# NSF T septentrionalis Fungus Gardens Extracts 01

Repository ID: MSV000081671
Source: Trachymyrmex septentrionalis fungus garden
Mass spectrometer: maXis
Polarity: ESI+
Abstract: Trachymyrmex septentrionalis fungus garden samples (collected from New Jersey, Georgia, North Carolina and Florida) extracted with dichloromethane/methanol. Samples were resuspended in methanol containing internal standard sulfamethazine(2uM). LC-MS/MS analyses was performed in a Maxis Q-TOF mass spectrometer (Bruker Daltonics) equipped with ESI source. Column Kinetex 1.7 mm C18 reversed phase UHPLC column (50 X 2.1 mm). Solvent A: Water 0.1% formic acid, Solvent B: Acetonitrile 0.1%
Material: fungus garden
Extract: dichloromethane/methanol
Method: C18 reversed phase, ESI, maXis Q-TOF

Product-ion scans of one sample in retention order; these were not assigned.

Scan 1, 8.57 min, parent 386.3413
strong (>30%): 386.3416 384.3235 262.2161
medium (5-30%): 344.2972 304.2621 264.2313 263.2188 217.1944 215.1819
weak (<5%): 345.3020 342.2818 302.2435 260.2026 257.2268 244.2072 227.1816

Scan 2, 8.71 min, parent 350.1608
strong (>30%): 167.9949
medium (5-30%): 335.2187 285.3343 284.2941 277.2200 169.9936
weak (<5%): 348.1685 336.2212 334.2360 308.2025 307.2779 293.1853 290.2624 288.1821 280.0379 263.1603 230.0925 221.1270 217.1944

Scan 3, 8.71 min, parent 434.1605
strong (>30%): 434.1577 378.0996 316.0812
medium (5-30%): 432.3591 431.3431 380.1058 379.0975 357.1127 356.1065 318.0699 317.0840 316.1176 310.2823 309.2713 300.0542 271.1922 262.0138 260.0263 253.1598 229.2001 209.1328 199.1423 197.1360 194.1124 193.1000
weak (<5%): 285.1693 237.1516 219.2175

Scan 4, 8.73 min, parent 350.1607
strong (>30%): 167.9930
medium (5-30%): 350.1580 335.2283 284.2957 189.0789 170.9919 169.9918 168.9948
weak (<5%): 334.2190 258.1856 245.2193 236.1384 231.1662 231.1185 212.1737 206.1017 183.1819

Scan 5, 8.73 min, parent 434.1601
strong (>30%): 434.1589 379.1022 378.0962 316.0825 260.0218 253.1583
medium (5-30%): 432.3528 431.4602 431.3399 420.1352 380.0898 376.2516 346.1805 317.0934 313.2255 309.2817 305.1383 300.0502 284.2960 243.1937 239.1839 223.1445 217.1043 208.1793 207.1161 197.1323 195.1196 167.9978

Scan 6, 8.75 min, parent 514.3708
strong (>30%): 432.3146 431.3102 384.3245 257.1003 207.1186
medium (5-30%): 452.3288 443.3542 440.3286 434.0166 431.3604 413.3741 409.3132 387.2575 362.3488 362.1602 359.1086 348.2423 330.1217 323.2981 290.0980 279.1654 273.1006 258.1046 256.1182 222.0761 215.0447 185.1412 179.0513

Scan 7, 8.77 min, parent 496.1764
strong (>30%): 496.1740 378.0973
medium (5-30%): 494.4599 494.2866 466.2922 463.3195 418.1247 384.3291 380.0955 379.0983 355.2226 315.1691 301.0699 300.0472 262.1165 260.0212 248.1069
weak (<5%): 460.3727 389.2262 385.2982 330.2135 250.0798 249.1200 222.0514 209.0235 197.1310 181.9830 175.0353

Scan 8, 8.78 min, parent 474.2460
strong (>30%): 474.2456 418.1808 191.1433
medium (5-30%): 472.4915 472.3915 472.3466 459.3444 445.2778 420.1801 419.1866 417.2945 401.3189 362.2191 357.1160 324.1385 323.2362 297.2611 284.1137 279.2750 268.0835 246.2260 228.0997 224.1210 211.1158 201.1661 191.1756 173.1332 173.1051

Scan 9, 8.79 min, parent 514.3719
strong (>30%): 431.3125 413.3019 384.3225 257.1003 207.1164
medium (5-30%): 512.4286 512.3276 472.7295 433.3145 432.3078 414.3048 400.3406 385.3419 259.1032 258.0981 241.1414 236.0188 233.1348 233.1112 229.1006 218.0083 213.0764 205.1027 195.0612 193.0970 192.1445 183.1070 180.0639

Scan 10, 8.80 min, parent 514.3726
strong (>30%): 432.3133 431.3093 413.2960 257.0978 236.0183 213.0780 207.1158 179.0549
medium (5-30%): 511.3393 483.2911 467.3876 434.3148 433.3094 415.2924 384.3247 384.1591 343.1436 275.1737 261.0122 258.1374 247.1445 247.1077 245.1333 234.1269 233.1516 208.1221 203.0768 167.9895

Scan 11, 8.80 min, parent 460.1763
strong (>30%): 356.1143 237.1270
medium (5-30%): 460.1716 404.1129 357.1159 294.1956 293.1893 238.1329 222.1035 209.1325
weak (<5%): 300.0532 279.1754 215.1498

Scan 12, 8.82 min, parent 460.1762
strong (>30%): 356.1149 237.1274
medium (5-30%): 460.1769 358.1109 293.1898 238.1313 222.1029 210.1381 209.1336
weak (<5%): 458.4782 404.1190 357.1120 294.1893 279.1772 223.1087 207.0794 181.1011

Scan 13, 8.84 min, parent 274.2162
strong (>30%): 274.2181 192.1398
medium (5-30%): 193.2094 193.1421 176.1061
weak (<5%): 258.1848 256.1143 244.1912 231.1454 230.0523 228.1417 218.1652 205.1027 187.1465 173.1297

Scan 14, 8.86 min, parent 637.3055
strong (>30%): 637.3052 393.0851
medium (5-30%): 635.4073 581.2439 577.4017 576.3841 449.1524 337.0236 325.3346 310.3125 199.9655
weak (<5%): 635.4497 634.4709 582.2484 581.2917 575.3949 469.1241 394.0868 373.3093 370.1108 351.2994 324.3206 311.3130 307.1046 291.1996 248.1201 230.9861 219.1806

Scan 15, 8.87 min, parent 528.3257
strong (>30%): 362.0653 209.1302
medium (5-30%): 525.3887 433.2564 405.2252 399.1866 364.0687 363.0712 361.1374 330.1906 329.1850 327.1973 270.0498 258.1203 258.0159 252.1449 251.1458 237.1249 226.1211 225.1320 211.0576 199.9752 190.1583 181.1177 181.0632 165.0712
weak (<5%): 260.0771 187.1473

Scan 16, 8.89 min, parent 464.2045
strong (>30%): 464.2015 386.1533 255.2062
medium (5-30%): 462.4009 446.2983 427.3687 419.2898 415.3553 388.1680 380.3310 366.2682 349.3097 346.1301 311.3205 295.2016 278.1387 275.1487 251.1185 250.1424 241.1589 233.2265 220.1191 209.0524 205.1965 203.1071 194.1891 189.1951 167.9891

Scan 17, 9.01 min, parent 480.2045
strong (>30%): 295.2077
medium (5-30%): 463.3540 399.2150 398.2141 314.2203 313.2177 296.2135 267.2181 243.1437 239.1504 225.1324 197.1396 183.1234
weak (<5%): 435.3257 422.3068 316.0039 297.2080 277.1982 257.1548 231.1179 225.0405 216.1506 208.1260 207.1181 205.1976 193.1012 189.1681 175.1502

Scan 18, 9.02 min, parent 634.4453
strong (>30%): 632.4099 600.4188 585.4271 584.4221 572.3918 570.3936 569.3950 487.2844 211.0953
medium (5-30%): 602.4162 586.4149 581.2312 577.3554 573.3906 571.3990 545.3629 544.3475 529.3337 355.2926 351.2990 336.3221 311.2951 308.1472 303.2235 298.3076 293.1695 237.2213 191.1419

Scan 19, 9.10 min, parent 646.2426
strong (>30%): 438.1735
medium (5-30%): 646.2467 644.4665 643.4590 440.1707 439.1804 338.3469 315.0952 312.3237 310.3111
weak (<5%): 644.3509 643.6581 588.4245 494.3461 441.1703 364.3564 361.9697 339.3439 308.1453 256.2584 239.1017 219.1996

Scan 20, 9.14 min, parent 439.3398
strong (>30%): 439.3408
medium (5-30%): 437.3989 360.1973 338.3405 302.1396 282.1443 269.1333 226.0915
weak (<5%): 437.4512 436.3272 422.3243 360.3341 282.2115 271.2091 264.1454 255.2092 252.1056 243.1763 237.1111 231.1708 229.1921 215.1791 201.0678 200.1528 187.1480 184.0855 175.1447 171.0144

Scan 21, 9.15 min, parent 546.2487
strong (>30%): 231.1752
medium (5-30%): 546.2495 544.4913 491.1854 490.1832 396.1425 379.2624 232.1801 191.1423 175.1136
weak (<5%): 397.1461 323.1967 294.0872 293.1785 233.1799

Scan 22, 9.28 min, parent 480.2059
strong (>30%): 478.4417 478.2515 365.3560 364.3593 313.2191 296.2173 295.2065 283.2578 199.9635
medium (5-30%): 478.2920 435.3274 418.2857 398.3606 390.3325 327.1275 310.2395 296.1006 266.1770 258.1775 222.1460 208.1377 198.1390 197.1752 197.1088 195.1229 185.1329 182.0880 181.1219

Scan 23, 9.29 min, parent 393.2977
strong (>30%): 391.3147 364.3542 341.3203 315.3029 311.3572 303.0670 287.2759 284.2957 281.1656 269.2439 255.2080 231.2093 227.1766 224.0145 213.1660 205.2137 199.1464 189.1621 185.1340
medium (5-30%): 367.3235 366.3636 299.2816 268.1854 261.2539 254.2025 239.1750 206.1939 187.1453

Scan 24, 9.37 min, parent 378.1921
strong (>30%): 167.9932
medium (5-30%): 376.3560 376.1808 330.3276 312.3302 296.2025 285.1090 282.2744 268.2725 268.2068 265.2009 262.1602 256.2553 247.2444 240.2827 213.1278 196.1116 193.1233 186.1317 169.9894 168.9947
weak (<5%): 168.2035

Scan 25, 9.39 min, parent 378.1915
strong (>30%): 167.9958
medium (5-30%): 378.1876 376.3506 376.2992 376.2479 376.1633 365.2997 363.2048 358.3433 345.2448 334.1217 330.2182 323.1460 322.1731 321.1381 312.3234 294.1494 272.2098 272.0240 251.0557 249.1229 238.2474 190.1205 189.0701 179.1727 169.9950 169.0109 166.9880

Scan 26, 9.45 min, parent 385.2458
strong (>30%): 273.1203
medium (5-30%): 385.2463 306.2800 275.1196 274.1200

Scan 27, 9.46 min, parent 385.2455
strong (>30%): 385.2445 273.1215
medium (5-30%): 306.2776 274.1228 253.2080
weak (<5%): 383.3324 310.3221 275.1158 256.2672 252.1982 243.1924 204.1421 197.1304 160.9928

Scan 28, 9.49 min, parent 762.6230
strong (>30%): 762.6243
medium (5-30%): 620.5269 619.5283 501.3959 500.3946 498.3764 184.0753
weak (<5%): 760.5887 760.4888 622.5402 621.5375 601.5021 502.4004 499.3778 485.1733 481.3705 480.3667 428.2058 355.2839 353.2959 352.3538 339.2935 338.3453 284.1155 283.1179 265.2506 265.1012 236.1490

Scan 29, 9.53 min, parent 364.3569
strong (>30%): 284.2942 199.9657
medium (5-30%): 364.3569 309.2238 285.2960 283.2820 282.2777 200.9703
weak (<5%): 362.3364 247.2435 240.2738 196.1636

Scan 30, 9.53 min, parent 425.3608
strong (>30%): 425.3589 316.0808
medium (5-30%): 372.2477 372.1491 370.2510 314.1933 260.0203 191.1437
weak (<5%): 423.3534 411.3586 354.2115 330.2927 299.1637 290.1812 285.2892 273.2498 268.0422 260.1524 243.2045 243.0956 231.1000 228.1124 217.2013 215.1808 207.1722 203.1837 189.1626 167.9998
